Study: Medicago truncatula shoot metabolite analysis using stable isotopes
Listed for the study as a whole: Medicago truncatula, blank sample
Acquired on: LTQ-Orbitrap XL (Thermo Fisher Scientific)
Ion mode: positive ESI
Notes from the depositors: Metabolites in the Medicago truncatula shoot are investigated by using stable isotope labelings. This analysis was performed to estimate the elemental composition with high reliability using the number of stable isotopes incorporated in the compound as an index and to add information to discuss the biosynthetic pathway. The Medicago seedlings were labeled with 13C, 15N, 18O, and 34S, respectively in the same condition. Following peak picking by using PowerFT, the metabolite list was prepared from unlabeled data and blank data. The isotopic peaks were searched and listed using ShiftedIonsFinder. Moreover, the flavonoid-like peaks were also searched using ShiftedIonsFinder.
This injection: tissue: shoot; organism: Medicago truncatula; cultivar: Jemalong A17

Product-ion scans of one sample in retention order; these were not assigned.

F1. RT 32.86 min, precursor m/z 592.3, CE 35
mz | Intensity
---: | ---:
201.1 | 16
230.9 | 86
249.1 | 61
287.1 | 8
303.1 | 41
304.2 | 13
305.1 | 100
321.1 | 58
322.3 | 10
323.0 | 25
338.3 | 10
339.1 | 51
356.1 | 9
357.0 | 40
392.6 | 10
572.7 | 27
573.8 | 35
574.8 | 64

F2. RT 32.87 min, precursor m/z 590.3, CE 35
mz | Intensity
---: | ---:
231.1 | 86
249.0 | 68
296.8 | 8
303.0 | 71
305.1 | 63
319.1 | 31
321.0 | 41
337.2 | 24
339.0 | 30
355.0 | 31
356.8 | 21
374.4 | 8
392.8 | 8
400.0 | 12
429.1 | 20
546.4 | 8
571.9 | 49
572.8 | 100

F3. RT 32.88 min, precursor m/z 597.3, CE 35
mz | Intensity
---: | ---:
183.0 | 19
227.2 | 10
229.2 | 14
243.1 | 18
271.1 | 16
272.1 | 13
289.2 | 74
304.0 | 100
305.2 | 16
319.1 | 64
347.2 | 28
361.3 | 12
363.3 | 13
375.3 | 30
433.3 | 29
491.2 | 38
553.4 | 29
579.4 | 14

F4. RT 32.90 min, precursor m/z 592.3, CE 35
mz | Intensity
---: | ---:
201.1 | 13
230.9 | 76
248.9 | 59
303.0 | 44
304.0 | 13
305.1 | 100
321.2 | 51
323.1 | 31
338.5 | 20
339.1 | 40
357.0 | 51
392.4 | 11
547.2 | 11
549.5 | 11
557.1 | 17
572.8 | 28
573.6 | 41
574.8 | 85

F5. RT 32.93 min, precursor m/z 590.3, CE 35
mz | Intensity
---: | ---:
231.0 | 60
287.6 | 18
303.2 | 29
305.3 | 31
319.1 | 33
327.3 | 18
336.8 | 14
339.1 | 28
342.3 | 15
356.9 | 15
489.1 | 13
527.2 | 28
546.3 | 19
554.2 | 13
558.4 | 16
570.4 | 18
571.9 | 57
572.8 | 100

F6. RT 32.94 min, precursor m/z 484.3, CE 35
mz | Intensity
---: | ---:
145.0 | 2
231.1 | 14
249.0 | 100
304.7 | 13
322.9 | 4
392.7 | 14
464.7 | 2

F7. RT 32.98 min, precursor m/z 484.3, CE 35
mz | Intensity
---: | ---:
145.1 | 3
231.1 | 14
248.9 | 100
304.0 | 3
304.8 | 11
322.8 | 4
392.7 | 14

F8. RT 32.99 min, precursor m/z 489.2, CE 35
mz | Intensity
---: | ---:
287.1 | 77
357.2 | 23
401.2 | 12
431.3 | 100

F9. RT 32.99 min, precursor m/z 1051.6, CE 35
mz | Intensity
---: | ---:
439.1 | 82
596.6 | 28
602.9 | 28
727.6 | 90
802.5 | 25
824.8 | 46
881.2 | 23
903.8 | 39
931.6 | 74
965.2 | 48
988.3 | 36
1007.4 | 24
1014.6 | 100
1033.7 | 93

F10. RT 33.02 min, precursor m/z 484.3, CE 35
mz | Intensity
---: | ---:
144.9 | 3
231.1 | 14
249.0 | 100
303.8 | 2
304.6 | 13
322.7 | 5
392.8 | 13

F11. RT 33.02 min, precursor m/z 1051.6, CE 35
mz | Intensity
---: | ---:
418.2 | 47
553.7 | 98
564.5 | 34
583.7 | 95
593.5 | 59
671.5 | 17
679.9 | 37
727.4 | 63
736.9 | 50
757.1 | 15
831.5 | 24
858.6 | 35
897.2 | 91
928.5 | 70
987.0 | 67
988.5 | 100
1019.4 | 51
1031.4 | 39

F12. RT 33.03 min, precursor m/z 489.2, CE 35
mz | Intensity
---: | ---:
287.1 | 74
357.2 | 24
401.3 | 13
431.3 | 100

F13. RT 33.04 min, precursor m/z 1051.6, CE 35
mz | Intensity
---: | ---:
550.6 | 12
559.3 | 10
728.4 | 25
744.0 | 40
790.6 | 19
844.1 | 24
949.6 | 24
958.0 | 32
966.4 | 11
976.7 | 33
979.0 | 57
1004.5 | 51
1006.3 | 55
1008.2 | 11
1008.8 | 9
1020.8 | 27
1034.3 | 13
1042.1 | 100

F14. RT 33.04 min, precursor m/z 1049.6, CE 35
mz | Intensity
---: | ---:
323.2 | 19
325.5 | 21
621.4 | 31
725.9 | 41
757.8 | 36
793.4 | 27
794.6 | 20
841.4 | 40
869.5 | 59
945.4 | 60
963.2 | 12
964.5 | 75
986.5 | 43
1004.5 | 32
1005.7 | 100
1031.7 | 71

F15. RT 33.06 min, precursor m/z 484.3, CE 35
mz | Intensity
---: | ---:
145.0 | 3
231.1 | 14
248.9 | 100
304.1 | 4
304.8 | 11
322.9 | 4
392.7 | 13

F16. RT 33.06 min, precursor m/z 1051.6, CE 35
mz | Intensity
---: | ---:
442.4 | 22
485.3 | 80
513.3 | 27
522.0 | 14
529.6 | 50
673.4 | 16
685.3 | 21
803.4 | 29
849.8 | 42
917.2 | 26
965.4 | 20
984.9 | 65
993.7 | 25
1007.5 | 100
1012.1 | 94
1031.7 | 25
1033.3 | 8
1034.0 | 28

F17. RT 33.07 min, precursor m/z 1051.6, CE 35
mz | Intensity
---: | ---:
310.3 | 10
425.4 | 13
525.4 | 15
604.2 | 25
611.3 | 17
679.3 | 9
693.5 | 22
743.7 | 8
782.9 | 13
785.5 | 8
872.8 | 15
888.7 | 21
967.5 | 13
979.7 | 15
989.2 | 19
1004.1 | 100
1020.9 | 14
1032.3 | 27

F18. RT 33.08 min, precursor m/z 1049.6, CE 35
mz | Intensity
---: | ---:
311.2 | 39
428.2 | 22
565.6 | 87
601.4 | 72
653.3 | 27
725.4 | 74
787.4 | 11
802.0 | 72
842.7 | 13
920.6 | 92
942.3 | 16
957.0 | 28
963.6 | 48
964.7 | 58
986.2 | 100
987.0 | 50
1001.4 | 10

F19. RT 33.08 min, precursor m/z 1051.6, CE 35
mz | Intensity
---: | ---:
377.2 | 58
424.2 | 39
645.6 | 41
665.6 | 91
728.4 | 43
746.8 | 33
748.8 | 52
754.0 | 48
779.4 | 50
815.6 | 98
897.5 | 21
917.4 | 35
939.4 | 58
985.8 | 52
990.3 | 44
1006.5 | 18
1009.2 | 100
1035.6 | 48

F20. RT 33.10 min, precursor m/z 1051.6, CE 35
mz | Intensity
---: | ---:
423.4 | 19
425.3 | 75
515.3 | 21
581.3 | 18
582.6 | 21
583.4 | 100
584.4 | 20
601.4 | 27
603.2 | 25
673.3 | 23
723.0 | 61
724.0 | 35
725.1 | 36
887.0 | 18
902.6 | 24
903.2 | 63
904.1 | 46
905.0 | 81

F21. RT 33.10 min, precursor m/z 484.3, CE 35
mz | Intensity
---: | ---:
145.0 | 3
231.1 | 13
248.9 | 100
303.9 | 2
304.7 | 9
322.5 | 6
359.1 | 3
392.4 | 5
393.0 | 7

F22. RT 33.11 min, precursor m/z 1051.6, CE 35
mz | Intensity
---: | ---:
369.1 | 49
437.3 | 17
439.2 | 48
611.0 | 49
616.1 | 74
681.2 | 63
684.6 | 73
729.9 | 70
730.6 | 19
738.2 | 69
751.3 | 45
869.7 | 65
880.6 | 100
970.6 | 39
1006.6 | 22
1032.5 | 86
1034.5 | 30

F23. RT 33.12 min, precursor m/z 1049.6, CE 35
mz | Intensity
---: | ---:
475.3 | 65
503.2 | 40
583.0 | 51
594.4 | 34
681.0 | 35
771.1 | 10
793.9 | 39
871.1 | 36
911.2 | 48
943.6 | 39
963.3 | 36
964.6 | 98
986.4 | 45
1003.5 | 22
1005.6 | 22
1017.1 | 100
1031.2 | 36

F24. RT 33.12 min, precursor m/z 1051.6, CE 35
mz | Intensity
---: | ---:
726.6 | 100
729.3 | 38
743.6 | 68
798.8 | 34
878.3 | 44
891.7 | 94
896.4 | 44
897.4 | 50
899.5 | 17
902.2 | 34
928.5 | 96
952.9 | 68
957.5 | 20
971.8 | 48
990.3 | 43
1007.4 | 68
1013.8 | 71
1033.6 | 78

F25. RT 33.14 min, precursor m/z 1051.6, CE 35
mz | Intensity
---: | ---:
405.4 | 15
423.4 | 14
425.4 | 58
515.4 | 20
581.4 | 18
582.7 | 14
583.4 | 77
601.3 | 22
603.2 | 15
673.3 | 21
722.9 | 36
724.1 | 23
725.0 | 20
766.8 | 13
902.5 | 14
903.1 | 81
904.2 | 49
905.2 | 100

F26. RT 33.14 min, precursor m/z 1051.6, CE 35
mz | Intensity
---: | ---:
363.0 | 37
554.3 | 34
583.0 | 60
591.6 | 33
727.5 | 50
728.7 | 39
767.1 | 34
771.3 | 55
869.6 | 66
900.6 | 41
905.0 | 81
979.0 | 67
983.3 | 33
984.7 | 36
989.4 | 100
1008.6 | 82
1020.7 | 51
1031.4 | 34

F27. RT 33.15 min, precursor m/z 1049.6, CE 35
mz | Intensity
---: | ---:
545.6 | 31
641.2 | 22
667.0 | 16
703.6 | 18
709.6 | 22
723.1 | 46
762.8 | 30
801.0 | 44
859.2 | 47
878.2 | 21
909.2 | 23
986.4 | 100
989.3 | 22
1003.6 | 23
1004.4 | 66
1005.5 | 18
1030.0 | 28
1031.3 | 23

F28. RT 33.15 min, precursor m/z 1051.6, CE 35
mz | Intensity
---: | ---:
371.4 | 18
431.0 | 16
526.8 | 74
575.4 | 18
602.3 | 28
696.2 | 48
726.8 | 19
728.2 | 12
736.8 | 19
965.3 | 43
967.5 | 13
979.5 | 31
988.7 | 47
993.5 | 23
1007.3 | 100
1009.0 | 24
1009.7 | 25
1033.4 | 43

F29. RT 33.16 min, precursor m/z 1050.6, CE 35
mz | Intensity
---: | ---:
510.3 | 45
538.6 | 5
914.9 | 48
927.0 | 41
960.3 | 70
964.6 | 23
987.7 | 34
999.0 | 100
1000.3 | 90
1031.7 | 29

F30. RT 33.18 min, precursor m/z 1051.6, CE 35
mz | Intensity
---: | ---:
405.3 | 12
423.3 | 12
425.4 | 51
515.3 | 22
581.4 | 12
582.6 | 14
583.4 | 70
601.2 | 22
603.2 | 12
673.4 | 18
723.0 | 20
724.0 | 11
724.9 | 20
767.1 | 11
902.5 | 15
903.2 | 71
904.3 | 56
905.1 | 100

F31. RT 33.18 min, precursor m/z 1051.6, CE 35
mz | Intensity
---: | ---:
425.6 | 100
565.5 | 22
582.9 | 75
584.6 | 25
603.3 | 28
647.8 | 22
712.8 | 21
836.5 | 30
838.1 | 31
897.8 | 42
905.0 | 36
905.8 | 38
989.4 | 43
990.0 | 34
1001.1 | 23
1011.9 | 24
1016.1 | 23
1016.7 | 43

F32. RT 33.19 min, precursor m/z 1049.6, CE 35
mz | Intensity
---: | ---:
470.2 | 19
563.7 | 52
583.5 | 20
591.6 | 24
618.5 | 51
778.4 | 85
869.0 | 54
903.2 | 26
928.1 | 52
961.3 | 48
977.0 | 20
985.7 | 24
1003.7 | 79
1004.9 | 36
1028.8 | 39
1030.8 | 100
1031.6 | 43
1035.6 | 56

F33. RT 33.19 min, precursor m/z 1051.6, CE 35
mz | Intensity
---: | ---:
335.3 | 18
482.1 | 28
529.2 | 23
556.9 | 100
605.7 | 52
743.7 | 18
748.4 | 19
890.8 | 43
899.0 | 51
900.0 | 56
914.6 | 31
925.7 | 54
969.6 | 18
980.2 | 35
1007.8 | 26
1009.4 | 35
1027.1 | 37
1035.5 | 69

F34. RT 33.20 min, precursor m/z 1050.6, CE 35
mz | Intensity
---: | ---:
419.2 | 33
888.4 | 52
908.3 | 100
987.7 | 67
999.6 | 85

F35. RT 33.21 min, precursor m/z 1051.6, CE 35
mz | Intensity
---: | ---:
405.5 | 13
423.5 | 14
425.4 | 60
513.3 | 9
515.3 | 20
581.4 | 11
582.8 | 27
583.5 | 64
601.2 | 20
603.1 | 10
671.3 | 10
673.3 | 18
722.8 | 24
724.3 | 20
725.1 | 17
903.1 | 81
904.3 | 56
905.2 | 100

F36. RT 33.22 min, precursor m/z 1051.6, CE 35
mz | Intensity
---: | ---:
405.4 | 5
425.2 | 16
515.1 | 6
583.2 | 48
591.1 | 11
673.3 | 21
724.5 | 15
742.8 | 13
753.1 | 5
783.2 | 12
835.9 | 5
875.2 | 7
903.1 | 6
905.2 | 100
978.5 | 5
988.5 | 18
1018.5 | 8
1034.4 | 6

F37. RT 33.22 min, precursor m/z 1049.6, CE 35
mz | Intensity
---: | ---:
521.4 | 30
703.7 | 43
754.0 | 39
780.8 | 35
975.9 | 75
986.6 | 48
991.8 | 100

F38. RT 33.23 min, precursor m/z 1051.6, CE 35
mz | Intensity
---: | ---:
361.2 | 17
520.5 | 30
703.5 | 9
743.5 | 49
847.2 | 79
888.7 | 35
890.8 | 7
891.9 | 37
907.3 | 32
990.4 | 52
1005.0 | 8
1006.9 | 29
1007.6 | 100
1035.5 | 81

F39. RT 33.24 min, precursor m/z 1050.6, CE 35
mz | Intensity
---: | ---:
490.4 | 23
896.6 | 51
986.0 | 100

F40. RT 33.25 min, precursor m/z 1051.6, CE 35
mz | Intensity
---: | ---:
405.4 | 10
423.3 | 9
425.4 | 39
513.3 | 8
515.4 | 13
581.3 | 9
583.3 | 64
584.4 | 8
601.4 | 12
602.6 | 9
673.3 | 15
711.1 | 9
722.9 | 21
725.0 | 15
902.6 | 10
903.2 | 59
904.1 | 22
905.0 | 100

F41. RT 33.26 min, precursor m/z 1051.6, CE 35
mz | Intensity
---: | ---:
405.5 | 7
425.5 | 25
515.3 | 9
583.4 | 51
601.2 | 7
673.2 | 10
692.9 | 9
710.9 | 8
713.3 | 9
724.5 | 17
725.1 | 10
850.8 | 7
904.6 | 33
905.2 | 100
905.9 | 7
988.3 | 48
989.5 | 28
1033.9 | 10

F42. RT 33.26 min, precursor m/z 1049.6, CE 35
mz | Intensity
---: | ---:
311.2 | 4
327.4 | 14
403.2 | 12
425.5 | 5
465.9 | 18
583.4 | 10
745.3 | 18
863.5 | 32
903.2 | 24
963.6 | 10
977.1 | 25
985.6 | 14
986.5 | 100
1003.6 | 42
1005.5 | 22

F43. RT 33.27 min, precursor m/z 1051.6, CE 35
mz | Intensity
---: | ---:
603.3 | 6
677.3 | 19
745.6 | 9
798.8 | 18
857.4 | 5
870.4 | 9
877.5 | 6
891.1 | 4
908.1 | 18
965.7 | 13
986.2 | 10
986.9 | 22
990.5 | 40
1002.3 | 24
1007.4 | 100
1009.6 | 3
1022.1 | 21
1033.4 | 6

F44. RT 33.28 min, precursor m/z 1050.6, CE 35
mz | Intensity
---: | ---:
575.6 | 50
918.5 | 100
986.9 | 83
987.9 | 87
1006.3 | 15

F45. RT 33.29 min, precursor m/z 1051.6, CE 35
mz | Intensity
---: | ---:
405.4 | 12
423.3 | 11
425.3 | 57
513.2 | 8
515.4 | 18
581.3 | 13
582.8 | 22
583.4 | 58
584.4 | 10
601.3 | 15
671.2 | 8
673.3 | 18
723.0 | 15
724.1 | 11
725.0 | 16
903.1 | 77
904.1 | 41
905.1 | 100

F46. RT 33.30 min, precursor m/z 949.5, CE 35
mz | Intensity
---: | ---:
285.2 | 12
305.1 | 32
331.0 | 19
347.3 | 23
415.2 | 32
445.2 | 22
491.3 | 15
505.2 | 15
603.2 | 100
641.3 | 14
748.9 | 28
759.6 | 15
787.0 | 16
803.5 | 68
828.4 | 20
864.5 | 51
917.8 | 76
929.4 | 45

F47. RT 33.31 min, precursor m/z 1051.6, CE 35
mz | Intensity
---: | ---:
425.3 | 8
443.6 | 7
583.4 | 10
725.5 | 5
728.3 | 9
897.7 | 8
905.0 | 14
906.2 | 6
930.0 | 4
987.6 | 9
988.5 | 49
989.5 | 100
994.6 | 7
1005.6 | 4
1006.5 | 11
1008.5 | 7
1015.8 | 6
1034.2 | 5

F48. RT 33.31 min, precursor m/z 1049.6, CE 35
mz | Intensity
---: | ---:
513.4 | 10
538.9 | 7
581.5 | 16
669.6 | 9
679.3 | 9
742.2 | 7
778.5 | 18
850.3 | 14
866.4 | 12
886.8 | 8
903.5 | 17
915.7 | 13
925.0 | 7
985.4 | 27
986.3 | 100
986.9 | 44
1003.6 | 19
1013.7 | 8

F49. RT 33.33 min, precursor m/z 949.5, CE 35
mz | Intensity
---: | ---:
425.4 | 37
443.3 | 24
445.4 | 57
601.3 | 34
602.5 | 40
603.3 | 100
610.3 | 23
611.2 | 26
621.1 | 61
622.2 | 89
623.1 | 71
641.0 | 27
785.0 | 22
786.0 | 27
787.1 | 28
801.2 | 41
802.2 | 84
803.2 | 83

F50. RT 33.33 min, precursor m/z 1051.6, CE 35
mz | Intensity
---: | ---:
425.3 | 7
583.4 | 3
673.5 | 3
747.2 | 2
839.1 | 2
870.0 | 3
904.8 | 2
981.3 | 3
987.3 | 19
988.5 | 100
991.7 | 2
1005.6 | 11
1033.2 | 4
1033.8 | 3

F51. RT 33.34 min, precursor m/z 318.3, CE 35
mz | Intensity
---: | ---:
95.0 | 4
121.1 | 3
133.0 | 3
135.1 | 3
137.1 | 3
233.3 | 3
245.4 | 5
251.3 | 4
262.3 | 10
263.3 | 5
265.4 | 4
268.3 | 4
280.3 | 100
281.4 | 8
282.4 | 27
298.4 | 86
299.4 | 12
300.3 | 87

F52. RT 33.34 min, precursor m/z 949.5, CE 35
mz | Intensity
---: | ---:
299.2 | 38
309.0 | 36
493.5 | 27
556.4 | 27
603.9 | 57
622.6 | 35
623.4 | 70
642.2 | 41
673.0 | 49
747.1 | 46
787.8 | 54
803.3 | 100
805.7 | 49
865.5 | 56
895.0 | 56
900.3 | 31
917.3 | 26
932.3 | 52

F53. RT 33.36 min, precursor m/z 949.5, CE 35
mz | Intensity
---: | ---:
425.4 | 30
443.2 | 21
445.4 | 49
601.3 | 36
602.4 | 25
603.3 | 96
609.0 | 17
611.2 | 19
620.5 | 19
621.2 | 38
622.1 | 37
623.0 | 76
639.1 | 20
785.1 | 17
786.1 | 19
801.0 | 56
802.1 | 50
803.1 | 100

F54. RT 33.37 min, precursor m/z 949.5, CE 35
mz | Intensity
---: | ---:
446.5 | 31
483.4 | 24
546.4 | 21
594.5 | 20
624.7 | 25
642.5 | 24
788.4 | 20
803.5 | 82
804.3 | 100
865.2 | 52
870.2 | 19
888.4 | 24
891.7 | 28
904.3 | 52
919.2 | 37
930.2 | 35
932.2 | 49
932.8 | 23

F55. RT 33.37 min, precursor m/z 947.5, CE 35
mz | Intensity
---: | ---:
293.2 | 25
521.6 | 41
609.1 | 15
624.7 | 99
668.3 | 21
682.5 | 33
683.4 | 33
692.1 | 31
731.7 | 17
737.7 | 22
767.6 | 100
785.4 | 65
788.4 | 54
801.0 | 41
835.2 | 83
865.2 | 25
903.1 | 68

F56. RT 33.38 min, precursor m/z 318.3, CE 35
mz | Intensity
---: | ---:
95.1 | 3
109.0 | 4
123.1 | 3
135.1 | 4
237.2 | 3
245.4 | 5
251.2 | 3
262.3 | 12
263.3 | 3
265.2 | 3
268.4 | 3
280.4 | 100
281.5 | 7
282.4 | 27
298.4 | 90
299.5 | 14
300.3 | 91
301.2 | 4

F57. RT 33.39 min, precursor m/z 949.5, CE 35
mz | Intensity
---: | ---:
425.5 | 25
443.3 | 20
445.4 | 44
583.5 | 12
601.4 | 23
602.7 | 33
603.4 | 54
611.2 | 13
621.0 | 38
622.1 | 22
623.0 | 52
638.9 | 14
641.2 | 14
785.1 | 11
787.1 | 14
801.2 | 60
802.3 | 62
803.2 | 100

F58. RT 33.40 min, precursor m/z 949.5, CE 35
mz | Intensity
---: | ---:
445.3 | 95
583.1 | 27
584.5 | 37
603.2 | 29
604.4 | 69
622.6 | 31
623.2 | 35
624.1 | 27
640.9 | 44
681.8 | 36
769.1 | 19
787.7 | 46
803.2 | 100
804.0 | 58
846.9 | 21
879.9 | 30
918.4 | 32
932.4 | 19

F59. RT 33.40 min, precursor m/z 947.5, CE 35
mz | Intensity
---: | ---:
460.5 | 52
520.4 | 11
784.5 | 52
788.6 | 24
795.4 | 71
801.1 | 18
802.4 | 28
856.6 | 62
862.7 | 100
929.5 | 37

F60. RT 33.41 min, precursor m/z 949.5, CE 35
mz | Intensity
---: | ---:
425.0 | 29
445.5 | 28
447.4 | 29
514.2 | 30
603.0 | 25
604.8 | 46
613.2 | 24
643.7 | 29
659.4 | 45
788.1 | 26
789.7 | 40
803.3 | 34
805.2 | 100
842.0 | 78
903.5 | 34
907.5 | 45
933.3 | 45
939.7 | 32
